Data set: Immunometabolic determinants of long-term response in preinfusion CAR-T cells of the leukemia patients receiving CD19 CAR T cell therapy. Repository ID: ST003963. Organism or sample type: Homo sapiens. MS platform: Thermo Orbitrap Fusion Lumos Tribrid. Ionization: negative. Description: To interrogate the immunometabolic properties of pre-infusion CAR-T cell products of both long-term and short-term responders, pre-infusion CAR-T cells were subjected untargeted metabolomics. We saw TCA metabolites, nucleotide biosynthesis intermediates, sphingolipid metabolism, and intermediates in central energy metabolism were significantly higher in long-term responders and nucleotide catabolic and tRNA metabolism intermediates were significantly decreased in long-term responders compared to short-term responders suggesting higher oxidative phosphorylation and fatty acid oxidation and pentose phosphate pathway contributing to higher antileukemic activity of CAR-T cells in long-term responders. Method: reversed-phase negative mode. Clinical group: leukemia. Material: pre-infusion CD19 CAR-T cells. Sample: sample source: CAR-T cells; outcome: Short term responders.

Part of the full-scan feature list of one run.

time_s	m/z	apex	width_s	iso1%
460	235.000	1.4e5	74	-
460	201.073	6.1e4	8	-
460	121.030	5.9e4	40	-
460	541.014	5.3e4	16	-
460	315.008	2.5e5	52	-
460	319.020	2.1e5	43	-
460	307.019	1.7e5	46	-
460	399.046	6.1e4	14	-
460	166.993	5.6e4	33	-
460	343.039	5.2e4	7	-
461	369.036	1.8e5	42	-
461	129.020	8.7e4	66	-
461	137.036	8.4e4	47	-
461	135.051	7.0e4	43	-
461	207.051	5.7e4	16	-
461	110.036	4.5e4	30	-
461	202.112	2.9e5	3	-
461	127.015	1.1e5	65	-
461	117.020	1.1e5	114	-
461	122.025	1.1e5	72	-
461	178.292	7.3e4	6	-
461	180.990	5.9e4	12	-
461	415.041	4.7e4	6	-
463	202.033	1.1e5	4	-
463	202.121	9.3e4	14	-
463	517.033	6.2e4	11	-
463	272.980	5.9e4	9	-
463	173.004	5.6e4	6	-
463	323.033	5.3e4	7	-
463	561.021	4.9e4	16	-
465	159.067	6.7e4	47	-
465	180.067	6.9e4	4	-
466	257.176	2.7e5	3	-
466	328.987	1.2e5	52	-
466	187.134	1.1e5	4	-
466	236.106	1.7e5	3	-
466	221.155	1.2e5	3	-
468	298.977	1.5e5	16	-
468	121.045	1.2e5	112	-
468	283.192	4.8e4	10	-
